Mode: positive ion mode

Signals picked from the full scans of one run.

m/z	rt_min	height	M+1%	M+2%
318.888	17.92	3.4e1	-	-
169.981	17.93	1.2e2	-	-
453.773	17.93	6.6e1	-	-
408.783	17.94	1.6e2	21	-
147.972	17.94	1.2e2	-	-
247.943	17.94	7.9e1	-	-
494.806	17.94	6.6e1	-	-
201.001	17.94	6.5e1	-	-
138.999	17.94	5.7e1	-	-
260.883	17.94	4.9e1	-	-
263.872	17.94	6.6e1	-	-
597.642	17.94	4.6e1	-	-
304.891	17.95	1.0e2	-	-
263.868	17.95	6.4e1	-	-
176.974	17.95	4.2e1	-	-
247.864	17.95	3.9e1	-	-
241.885	17.96	4.9e1	-	-
371.788	17.96	4.3e1	-	-
300.899	17.97	8.4e1	-	-
153.001	17.97	4.6e1	-	-
481.717	17.97	4.4e1	-	-
291.864	17.97	3.8e1	-	-
449.802	17.97	3.4e1	-	-
509.707	17.98	4.8e1	-	-
364.785	17.98	3.8e1	-	-
262.871	17.98	3.4e1	-	-
114.969	17.99	1.3e2	-	-
259.892	17.99	1.2e2	-	-
285.891	17.99	8.8e1	-	-
171.996	17.99	8.8e1	-	-
276.898	17.99	6.4e1	-	-
102.015	17.99	6.2e1	-	-
112.960	17.99	5.5e1	-	-
480.706	17.99	6.6e1	-	-
142.965	18.00	1.6e2	-	-
126.970	18.00	5.5e1	-	-
143.963	18.01	7.7e1	-	-
480.716	18.01	7.5e1	-	-
155.991	18.01	7.3e1	-	-
100.510	18.01	4.1e1	-	-
131.972	18.01	3.9e1	-	-
131.977	18.02	3.4e1	-	-
275.887	18.03	6.6e1	-	-
318.791	18.03	6.0e1	-	-
453.765	18.03	5.3e1	-	-
126.967	18.03	4.4e1	-	-
286.886	18.03	3.6e1	-	-
140.958	18.04	5.3e1	-	-
143.043	18.04	3.3e1	-	-
304.891	18.06	7.4e1	-	-
263.870	18.06	5.7e1	-	-
112.963	18.07	4.8e1	-	-
254.866	18.07	4.7e1	-	-
300.901	18.10	3.7e1	-	-
303.887	18.13	4.5e1	-	-
153.954	18.17	3.8e1	-	-
143.965	18.19	5.7e1	-	-
111.973	18.21	8.0e1	-	-
287.892	18.26	6.1e1	-	-
145.936	18.33	5.0e1	-	-
363.793	18.34	3.8e1	-	-
114.970	18.36	4.2e1	-	-
154.969	18.36	3.7e1	-	-
149.954	18.39	3.5e1	-	-
114.968	18.44	3.7e1	-	-
186.957	18.46	4.7e1	-	-
145.932	18.48	4.4e1	-	-
159.967	18.54	3.4e1	-	-
146.939	18.62	5.4e1	-	-
258.885	18.62	3.4e1	-	-
142.964	18.64	4.2e1	-	-
182.971	18.66	4.3e1	-	-
145.932	18.66	4.1e1	-	-
145.934	18.81	5.2e1	-	-
186.964	18.96	3.4e1	-	-
107.953	19.03	4.6e1	-	-
146.939	19.16	5.0e1	-	-
145.931	19.19	4.6e1	-	-
186.955	19.34	3.6e1	-	-
145.934	19.40	6.0e1	-	-
